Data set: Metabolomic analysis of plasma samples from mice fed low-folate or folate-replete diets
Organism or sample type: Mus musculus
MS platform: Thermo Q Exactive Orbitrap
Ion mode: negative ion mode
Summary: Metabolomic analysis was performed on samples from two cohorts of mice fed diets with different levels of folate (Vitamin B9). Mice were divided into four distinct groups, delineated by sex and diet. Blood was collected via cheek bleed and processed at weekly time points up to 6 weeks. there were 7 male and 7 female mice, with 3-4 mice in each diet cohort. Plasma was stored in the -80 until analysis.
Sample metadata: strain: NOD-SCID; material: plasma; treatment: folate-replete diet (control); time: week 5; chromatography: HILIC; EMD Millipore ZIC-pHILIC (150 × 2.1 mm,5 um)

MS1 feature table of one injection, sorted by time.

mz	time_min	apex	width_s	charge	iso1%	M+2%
219.172	0.17	3.9e4	15	-	-	-
125.900	0.25	4.4e4	8	-	-	-
125.900	0.37	5.1e4	11	-	-	-
125.900	0.51	5.0e4	12	-	-	-
125.900	0.71	5.2e4	11	-	-	-
93.019	0.73	2.7e4	12	-	-	-
125.900	0.79	5.7e4	15	-	-	-
414.877	0.89	4.6e4	86	-	-	-
474.844	0.93	7.2e4	46	-	-	-
166.062	0.93	2.6e4	7	-	-	-
166.062	1.03	2.5e4	30	-	-	-
125.900	1.20	6.1e4	17	-	-	-
292.892	1.28	6.3e4	86	-	-	-
94.984	1.30	2.6e4	29	-	-	-
212.835	1.36	5.0e4	75	-	-	-
214.833	1.38	5.4e4	86	-	-	-
194.869	1.44	7.3e4	86	-	-	-
203.835	1.44	3.3e4	54	-	-	-
196.867	1.46	7.4e4	80	-	-	-
367.013	1.48	2.3e5	8	2	32	-
368.012	1.48	1.3e5	9	-	-	-
366.015	1.50	3.0e5	8	2	26	-
365.017	1.50	1.4e5	8	-	-	-
907.539	1.50	7.1e4	8	-	-	-
81.046	1.50	4.0e4	87	-	-	-
279.735	1.52	2.4e5	12	-	-	-
911.570	1.52	1.8e5	15	1	48	-
669.076	1.52	1.7e5	9	-	-	-
671.073	1.52	1.3e5	9	-	-	-
461.250	1.52	1.1e5	5	-	-	-
462.258	1.52	9.3e4	6	-	-	-
487.751	1.52	8.0e4	8	-	-	-
298.083	1.52	7.8e4	7	-	-	-
479.321	1.52	7.1e4	7	-	-	-
749.540	1.52	6.5e4	7	-	-	-
667.079	1.52	6.5e4	7	-	-	-
588.433	1.52	5.8e4	6	-	-	-
463.290	1.52	5.6e4	4	-	-	-
511.311	1.52	5.5e4	6	-	-	-
765.561	1.52	4.8e4	7	-	-	-
914.592	1.52	3.7e4	6	-	-	-
736.524	1.54	2.9e5	12	1	58	-
590.448	1.54	2.4e5	13	1	33	-
771.524	1.54	2.4e5	16	1	52	-
561.492	1.54	2.3e5	9	1	50	-
264.210	1.54	1.8e5	13	-	-	-
456.275	1.54	1.7e5	14	-	-	-
871.544	1.54	1.3e5	15	-	-	-
95.283	1.54	1.2e5	8	-	-	-
93.732	1.54	1.0e5	10	-	-	-
901.370	1.54	9.1e4	9	1	63	-
655.534	1.54	8.8e4	7	-	-	-
899.571	1.54	8.7e4	7	-	-	-
653.519	1.54	7.6e4	7	-	-	-
501.766	1.54	7.4e4	5	-	-	-
673.072	1.54	6.9e4	6	-	-	-
602.485	1.54	6.4e4	7	-	-	-
789.529	1.54	5.3e4	8	-	-	-
574.454	1.55	3.1e5	10	1	18	-
881.525	1.55	2.9e5	13	1	57	-
473.284	1.55	2.2e5	9	-	-	-
277.720	1.55	2.1e5	13	-	-	-
604.464	1.55	2.0e5	16	1	48	-
529.427	1.55	1.8e5	9	-	-	-
890.561	1.55	1.6e5	15	1	60	-
326.271	1.55	1.6e5	9	-	-	-
266.226	1.55	1.5e5	10	-	-	-
588.469	1.55	1.5e5	9	-	-	-
284.297	1.55	1.4e5	8	-	-	-
719.468	1.55	1.2e5	8	-	-	-
72.703	1.55	9.1e4	6	-	-	-
855.510	1.55	8.6e4	10	-	-	-
697.296	1.55	8.3e4	6	-	-	-
300.291	1.55	8.2e4	7	-	-	-
929.365	1.55	8.1e4	6	-	-	-
337.206	1.55	7.7e4	6	-	-	-
344.282	1.55	6.5e4	6	-	-	-
162.983	1.55	6.4e4	6	-	-	-
96.735	1.55	6.4e4	8	-	-	-
576.474	1.55	6.1e4	7	-	-	-
793.509	1.55	5.6e4	7	-	-	-
98.174	1.55	4.5e4	6	-	-	-
769.509	1.57	2.2e5	13	1	44	-
531.443	1.57	1.8e5	10	-	-	-
577.486	1.57	1.7e5	14	-	-	-
94.068	1.57	1.7e5	10	-	-	-
516.289	1.57	1.5e5	12	-	-	-
365.344	1.57	1.4e5	14	-	-	-
864.544	1.57	1.4e5	9	-	-	-
503.412	1.57	1.3e5	14	-	-	-
96.399	1.57	1.2e5	7	-	-	-
602.448	1.57	1.1e5	12	-	-	-
340.204	1.57	1.0e5	7	-	-	-
856.577	1.57	8.9e4	6	-	-	-
488.256	1.57	8.9e4	7	-	-	-
300.255	1.57	8.7e4	5	-	-	-
298.276	1.57	7.4e4	8	-	-	-
93.956	1.57	5.6e4	5	-	-	-
560.438	1.57	4.9e4	7	-	-	-
93.621	1.59	2.9e5	18	-	-	-
